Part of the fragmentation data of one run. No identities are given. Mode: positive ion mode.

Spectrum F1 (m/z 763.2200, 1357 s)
184.0486[0.10];281.0414[0.26];282.0496[0.28];283.0374[0.46];284.0578[0.26];285.0450[0.16];430.1318[0.09];431.1015[0.21];432.0865[0.27];433.0689[0.20];434.0693[0.09];505.1152[0.27];506.0867[0.46];507.0735[0.40];508.0976[0.33];638.6005[1.00];639.5798[0.48];763.2242[0.13]

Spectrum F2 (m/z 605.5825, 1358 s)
299.2323[0.71];300.2642[0.04];346.3260[0.68];569.7086[0.06];570.5271[0.81];588.4935[1.00]

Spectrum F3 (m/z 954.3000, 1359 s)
163.0602[0.04];223.0632[0.05];237.0789[1.00];238.0791[0.24];239.0754[0.20];311.0981[0.04]

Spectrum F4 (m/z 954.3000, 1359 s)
237.0643[0.11];904.2615[0.14];905.1749[1.00]

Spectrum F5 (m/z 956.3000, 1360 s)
163.0602[0.06];223.0639[0.05];237.0791[1.00];238.0797[0.43];239.0755[0.46];240.0773[0.08]

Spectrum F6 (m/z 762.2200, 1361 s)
149.0446[0.96];151.0414[0.45];184.0728[0.79];221.0838[0.57];223.0809[0.44];281.0509[0.91];282.0511[0.62];283.0481[1.00];299.0607[0.68];300.0622[0.40];301.0582[0.77];343.0144[0.78];345.0123[0.34];357.0675[0.58];361.0248[0.62];417.0326[0.71];419.0319[0.39];638.5830[0.54]

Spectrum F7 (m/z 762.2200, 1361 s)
281.0546[0.71];281.9738[0.51];282.9396[0.98];284.0107[0.34];284.9590[0.23];300.9884[0.21];343.0029[0.22];357.1365[0.16];416.9341[0.16];430.0192[0.15];431.0223[0.51];432.0051[0.25];433.0674[0.41];504.0214[0.19];505.0065[0.89];506.0060[0.62];506.9774[1.00];638.4974[0.46]

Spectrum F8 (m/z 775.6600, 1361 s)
183.9926[1.00];184.9729[0.27];185.9997[0.10];757.5767[0.14]

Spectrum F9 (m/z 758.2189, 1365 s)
147.0654[0.20];149.0446[0.61];184.0731[0.07];207.0322[0.10];221.0841[0.51];225.0426[0.27];239.0946[0.14];281.0508[1.00];285.0094[0.12];299.0612[0.71];326.9655[0.12];341.0171[0.73];344.9758[0.16];355.0695[0.47];359.0281[0.51];415.0361[0.59];429.0877[0.18];475.0033[0.08]

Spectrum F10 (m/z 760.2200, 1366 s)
149.0446[0.90];184.0730[1.00];221.0841[0.57];225.0430[0.28];281.0505[0.99];282.0510[0.38];283.0479[0.45];299.0609[0.64];301.0591[0.30];341.0172[0.57];342.0167[0.34];343.0147[0.40];355.0686[0.28];357.0663[0.32];359.0281[0.33];361.0255[0.28];415.0352[0.29];417.0345[0.46]

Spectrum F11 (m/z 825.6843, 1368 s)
184.0450[1.00];765.6228[0.08];766.5911[0.14];807.6815[0.20]

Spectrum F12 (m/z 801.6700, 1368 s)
184.0310[1.00];185.0360[0.20];186.1325[0.05];782.6497[0.10];783.6790[0.14]

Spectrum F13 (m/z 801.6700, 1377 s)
184.0367[1.00];185.0569[0.20];186.1010[0.05];782.7548[0.08];783.6856[0.17]

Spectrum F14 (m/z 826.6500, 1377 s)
184.0085[1.00];184.9822[0.24];185.9882[0.07];796.4477[0.10];797.2210[0.06]

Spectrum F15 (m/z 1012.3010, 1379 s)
163.0598[0.07];223.0633[0.17];237.0790[1.00];238.0795[0.26];297.0832[0.04];311.0990[0.04]

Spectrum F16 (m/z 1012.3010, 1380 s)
237.0049[0.34];238.0303[0.13];281.0859[0.12];282.0093[0.06];341.0541[0.05];355.0355[0.10];356.1044[0.09];428.9890[0.20];430.1134[0.19];502.9293[0.11];503.9625[0.16];742.0411[0.05];962.5976[0.06];964.1019[1.00]

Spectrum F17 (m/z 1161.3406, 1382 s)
355.0205[0.55];356.0657[0.23];415.8029[0.26];429.1815[0.60];579.1152[0.31];639.3582[0.15];799.2977[0.16];826.4006[0.21];956.9583[0.20];968.7261[0.12];992.5386[0.29];1027.5455[0.17];1102.9990[0.46];1110.5409[0.16];1113.2838[1.00];1125.8347[0.15];1144.2065[0.21];1144.9272[0.41]

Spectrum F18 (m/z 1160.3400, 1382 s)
355.1876[1.00];429.0779[0.78];503.0619[0.52];804.6327[0.46];809.7386[0.61];812.8889[0.44];821.0475[0.38];826.8078[0.41];855.1464[0.34];969.1343[0.36];997.9003[0.99];998.7301[0.61];1086.1974[0.34];1094.7802[0.35];1099.9138[0.70];1110.6591[0.37];1111.3043[0.64];1125.0251[0.70]

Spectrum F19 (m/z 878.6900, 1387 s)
183.9774[1.00];184.9681[0.21];185.9546[0.07];819.6410[0.05]

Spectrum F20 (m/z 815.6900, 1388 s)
184.0186[1.00];185.0396[0.25];186.0935[0.09];797.6740[0.28]

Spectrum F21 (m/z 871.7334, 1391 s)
268.0732[0.14];269.0002[0.04];670.5480[0.05];688.5167[0.30];689.5373[0.10];758.5802[0.05];786.6296[0.04];787.5510[0.20];809.7706[0.04];811.7451[0.09];812.4512[0.50];813.5048[1.00];825.4957[0.07];829.7243[0.06];835.7337[0.06];844.8187[0.06];852.9106[0.17];853.7610[0.23]

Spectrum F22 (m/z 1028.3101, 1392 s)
207.0684[0.04];223.0632[0.08];237.0790[1.00];238.0795[0.24];239.0754[0.16];311.0976[0.06]

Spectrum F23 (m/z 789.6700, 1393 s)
183.9849[1.00];184.9876[0.18];770.5875[0.17];771.6050[0.10]

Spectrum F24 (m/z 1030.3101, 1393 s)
163.0601[0.04];223.0636[0.07];237.0790[1.00];238.0794[0.37];239.0754[0.40];240.0762[0.07];311.0970[0.05]

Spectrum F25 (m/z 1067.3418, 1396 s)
901.4796[0.35];939.8512[0.21];956.6636[0.84];957.5767[0.09];1010.1631[0.07];1012.4914[0.62];1013.5780[1.00]

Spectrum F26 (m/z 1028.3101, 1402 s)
207.0680[0.05];223.0629[0.07];237.0789[1.00];238.0799[0.20];239.0762[0.14];311.0965[0.04]

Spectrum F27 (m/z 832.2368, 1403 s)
147.0654[0.09];149.0446[0.30];207.0320[0.06];221.0841[0.47];225.0426[0.16];239.0948[0.13];266.9986[0.11];281.0508[0.49];285.0093[0.20];299.0612[0.30];326.9656[0.06];341.0172[0.27];344.9762[0.08];355.0695[1.00];359.0281[0.18];400.9839[0.12];415.0364[0.25];429.0881[0.07]

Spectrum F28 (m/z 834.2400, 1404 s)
149.0447[0.28];221.0840[0.52];223.0805[0.13];225.0424[0.16];239.0946[0.15];281.0508[0.44];282.0510[0.15];283.0482[0.16];299.0611[0.27];301.0585[0.12];341.0172[0.19];355.0693[1.00];356.0700[0.53];357.0671[0.69];359.0278[0.13];415.0363[0.19];416.0366[0.12];417.0342[0.19]

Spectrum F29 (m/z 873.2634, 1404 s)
689.2756[0.08];743.0338[0.04];813.5378[1.00];814.6559[0.48];836.6138[0.05];837.8345[0.05];843.6797[0.07];854.7054[0.10];856.1251[0.09]

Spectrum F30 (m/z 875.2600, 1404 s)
691.6450[0.05];692.4753[0.11];812.6925[0.04];815.4839[1.00];816.5186[0.55];835.5894[0.27];837.7239[0.05];844.9289[0.22];857.4556[0.07]

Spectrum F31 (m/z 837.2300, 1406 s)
356.1008[0.05];357.0878[0.09];358.0849[0.07];653.6240[0.05];776.7565[0.11];777.6115[1.00];778.5692[0.20]

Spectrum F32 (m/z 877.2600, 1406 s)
184.0221[1.00];184.9924[0.07];554.4161[0.08];562.4901[0.04];693.5546[0.09];694.4654[0.12];817.4235[0.32];818.6359[0.06];846.9815[0.08];858.8470[0.11]

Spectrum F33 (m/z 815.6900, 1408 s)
183.9887[1.00];184.9737[0.24];185.9945[0.08];797.5712[0.24]

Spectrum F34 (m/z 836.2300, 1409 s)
146.9815[0.12];149.0444[0.07];221.0842[0.09];223.0806[0.05];281.0502[0.06];283.0479[0.07];301.0598[0.04];343.0144[0.04];355.0690[0.08];356.0701[0.07];357.0666[0.15];358.0667[0.06];652.5992[1.00];653.6030[0.33];776.5919[0.41];777.5959[0.15]

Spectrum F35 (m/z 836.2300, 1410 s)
354.9821[0.07];356.0346[0.05];356.9823[0.15];358.0053[0.06];358.9745[0.05];652.5110[0.06];776.5132[1.00];777.5122[0.49]

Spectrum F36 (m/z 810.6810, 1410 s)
146.9816[0.18];184.0729[0.88];264.2679[0.05];626.5828[0.53];627.5865[1.00];750.5756[0.25];751.5798[0.50]

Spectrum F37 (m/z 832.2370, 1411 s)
147.0654[0.10];149.0446[0.31];207.0321[0.05];221.0840[0.49];225.0425[0.16];239.0946[0.13];266.9985[0.10];281.0507[0.47];285.0094[0.18];299.0611[0.33];326.9656[0.06];341.0170[0.26];344.9760[0.09];355.0692[1.00];359.0282[0.19];400.9839[0.14];415.0361[0.25];429.0878[0.06]

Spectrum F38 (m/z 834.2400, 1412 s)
147.0652[0.21];149.0446[0.60];221.0839[0.71];225.0426[0.24];239.0948[0.21];281.0506[0.57];282.0505[0.19];283.0474[0.27];285.0083[0.24];299.0612[0.38];341.0173[0.23];343.0148[0.22];355.0694[1.00];356.0699[0.49];357.0664[0.67];359.0277[0.18];415.0359[0.18];417.0335[0.25]

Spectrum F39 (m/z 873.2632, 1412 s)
545.5740[0.04];670.6303[0.04];674.6644[0.05];689.5578[0.05];748.6801[0.13];798.7525[0.08];813.4951[1.00];814.6054[0.47];816.5099[0.04];826.7899[0.10];839.1907[0.04];843.5336[0.05];854.8439[0.14];855.8599[0.21];856.6832[0.11]

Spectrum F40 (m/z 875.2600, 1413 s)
184.2017[0.82];185.1158[0.08];545.7222[0.11];550.4413[0.13];600.7073[0.07];692.6860[0.14];717.9080[0.07];795.6768[0.12];814.8553[0.12];815.6689[1.00];816.5840[0.68];817.2035[0.09];826.2051[0.11];835.8447[0.18];839.7115[0.09];844.9968[0.34];850.7064[0.06];856.7900[0.24]

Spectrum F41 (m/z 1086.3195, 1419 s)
237.0764[0.32];280.9831[0.11];340.9374[0.06];354.9907[0.31];371.0245[0.06];428.9649[0.20];503.0109[0.12];815.0516[0.06];1036.1918[0.18];1037.1560[1.00]

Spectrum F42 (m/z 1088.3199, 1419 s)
149.0452[0.05];163.0599[0.09];207.0681[0.04];223.0639[0.13];237.0791[1.00];238.0800[0.24];239.0763[0.14];281.0538[0.05];311.0962[0.05]

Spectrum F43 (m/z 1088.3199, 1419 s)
237.0630[0.23];238.0373[0.06];281.1343[0.05];354.9899[0.11];356.0019[0.06];357.0353[0.06];429.0861[0.11];430.2052[0.04];431.0364[0.05];503.0306[0.07];504.1274[0.06];505.1770[0.06];817.0582[0.05];1038.0417[0.11];1039.1007[1.00]

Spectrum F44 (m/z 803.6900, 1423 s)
183.9843[1.00];184.9828[0.18];784.5824[0.18];785.5889[0.10]

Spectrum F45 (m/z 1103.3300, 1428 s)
163.0602[0.06];207.0683[0.05];223.0635[0.08];237.0790[1.00];238.0796[0.36];239.0755[0.22];311.0970[0.05]

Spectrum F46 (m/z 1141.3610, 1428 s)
355.2208[0.45];435.3942[0.22];498.5668[0.36];535.1085[0.15];726.2977[0.27];798.6187[0.60];807.8097[0.18];851.6278[0.24];880.4349[0.31];943.0163[0.15];996.8992[0.20];1006.0623[0.42];1006.7820[0.38];1080.3280[0.90];1085.0137[0.20];1091.1222[0.35];1093.6864[1.00];1121.8160[0.15]

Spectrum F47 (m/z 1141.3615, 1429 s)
378.3397[0.17];498.2345[0.29];611.5387[0.44];662.6351[0.15];748.6652[0.17];807.8190[0.43];821.5860[1.00];841.7611[0.20];898.9244[0.19];904.0544[0.14];982.6920[0.30];1022.1955[0.27];1024.1708[0.38];1037.7872[0.58];1106.0278[0.12];1122.9781[0.26];1123.8099[0.66];1124.4771[0.76]

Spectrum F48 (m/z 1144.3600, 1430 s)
526.5730[0.36];656.8475[0.11];695.7394[0.09];714.6130[0.12];764.8015[0.09];777.4560[0.06];809.6707[0.16];823.8365[1.00];824.6566[0.39];840.7441[0.27];897.9338[0.21];910.9678[0.06];982.7256[0.05];1043.6879[0.12];1067.4481[0.26];1068.4473[0.13];1086.0919[0.31];1111.4751[0.26]

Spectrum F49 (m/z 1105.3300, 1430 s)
163.0604[0.05];207.0689[0.05];223.0633[0.09];237.0791[1.00];238.0796[0.46];239.0755[0.45];240.0766[0.13];311.0978[0.05]

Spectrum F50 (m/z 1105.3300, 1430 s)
1056.1014[1.00]

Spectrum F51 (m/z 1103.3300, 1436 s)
223.0636[0.07];237.0790[1.00];238.0794[0.36];239.0751[0.21];311.0984[0.05]

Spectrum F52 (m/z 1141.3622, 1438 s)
387.7077[0.40];653.2895[0.36];725.6849[0.60];827.9147[0.36];853.5724[0.36];901.7449[0.32];923.8088[0.26];954.5547[0.36];964.4729[0.41];990.5629[0.26];997.4360[0.29];1005.5577[0.45];1065.7759[0.54];1082.8109[0.36];1094.5156[0.30];1113.3341[0.53];1124.0078[0.52];1125.0343[1.00]

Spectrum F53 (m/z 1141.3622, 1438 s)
820.6553[1.00];821.5820[0.21];885.7473[0.28];900.7691[0.64];901.5984[0.43];912.5944[0.22];938.8755[0.19];979.7635[0.18];1005.6717[0.20];1027.1304[0.18];1048.8168[0.21];1067.9507[0.20];1081.2147[0.64];1082.0195[0.25];1093.8282[0.30];1105.7632[0.30];1122.7100[0.88];1123.9200[0.75]

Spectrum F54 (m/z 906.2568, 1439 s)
147.0654[0.14];149.0446[0.41];184.0730[0.29];207.0320[0.14];221.0841[0.70];225.0425[0.35];239.0947[0.20];266.9988[0.15];281.0508[0.53];285.0094[0.25];299.0610[0.33];341.0171[0.84];344.9759[0.07];355.0693[1.00];359.0280[0.59];400.9839[0.21];415.0364[0.19];429.0879[0.32]

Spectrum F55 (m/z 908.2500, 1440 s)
147.0653[0.22];149.0445[0.75];221.0839[1.00];225.0423[0.52];239.0943[0.26];281.0505[0.67];285.0091[0.31];299.0611[0.42];341.0168[0.89];342.0176[0.42];343.0148[0.47];355.0691[0.95];356.0696[0.49];357.0667[0.54];359.0279[0.56];360.0282[0.30];361.0252[0.30];429.0872[0.24]

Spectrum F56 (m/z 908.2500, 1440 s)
266.9401[0.10];281.0710[0.13];281.9949[0.06];283.0126[0.06];340.9685[0.31];341.9933[0.14];342.9705[0.18];355.0048[0.59];356.0363[0.29];357.0118[0.36];358.9922[0.06];429.0600[1.00];430.0429[0.69];431.0286[0.98];503.0297[0.05];504.1302[0.06];505.1071[0.06];891.0958[0.09]

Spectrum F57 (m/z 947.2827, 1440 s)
373.3930[0.36];426.2669[0.28];655.4167[0.40];663.3496[0.47];685.6149[0.31];784.0275[0.29];806.2291[0.33];837.6626[0.38];838.8396[0.36];848.2921[0.57];887.3606[0.35];893.6557[0.40];901.8301[0.33];908.7420[0.53];911.1015[0.45];911.8413[0.33];928.8360[1.00];929.8666[0.86]

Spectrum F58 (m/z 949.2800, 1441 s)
223.1190[0.21];577.5854[0.32];601.5997[0.18];727.6179[0.23];754.9866[0.59];759.7578[0.71];813.8604[0.55];853.0373[0.17];863.8050[0.48];864.8347[0.52];875.7490[0.51];885.6871[0.27];887.6125[0.27];903.4305[0.43];912.6385[1.00];914.0023[0.31];930.3286[0.69];930.9456[0.73]

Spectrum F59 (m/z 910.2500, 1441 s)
149.0447[0.72];221.0841[0.95];222.0844[0.33];223.0806[0.40];225.0425[0.44];281.0503[0.50];283.0477[0.40];299.0605[0.36];341.0171[0.57];342.0171[0.43];343.0149[0.74];355.0692[0.67];356.0696[0.50];357.0669[1.00];359.0317[0.39];360.0286[0.33];361.0259[0.51];431.0863[0.34]

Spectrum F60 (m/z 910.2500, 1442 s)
268.9916[0.07];281.0373[0.10];281.9242[0.07];283.0757[0.07];340.9387[0.18];342.0288[0.09];342.9548[0.22];355.0456[0.35];356.0494[0.28];357.0016[0.40];358.0466[0.16];359.0021[0.10];429.0309[0.46];430.0646[0.48];431.0288[1.00];432.0219[0.50];433.0770[0.42];893.1613[0.06]

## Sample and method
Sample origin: Homo sapiens
Mass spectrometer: LTQ Velos ETD
Sample: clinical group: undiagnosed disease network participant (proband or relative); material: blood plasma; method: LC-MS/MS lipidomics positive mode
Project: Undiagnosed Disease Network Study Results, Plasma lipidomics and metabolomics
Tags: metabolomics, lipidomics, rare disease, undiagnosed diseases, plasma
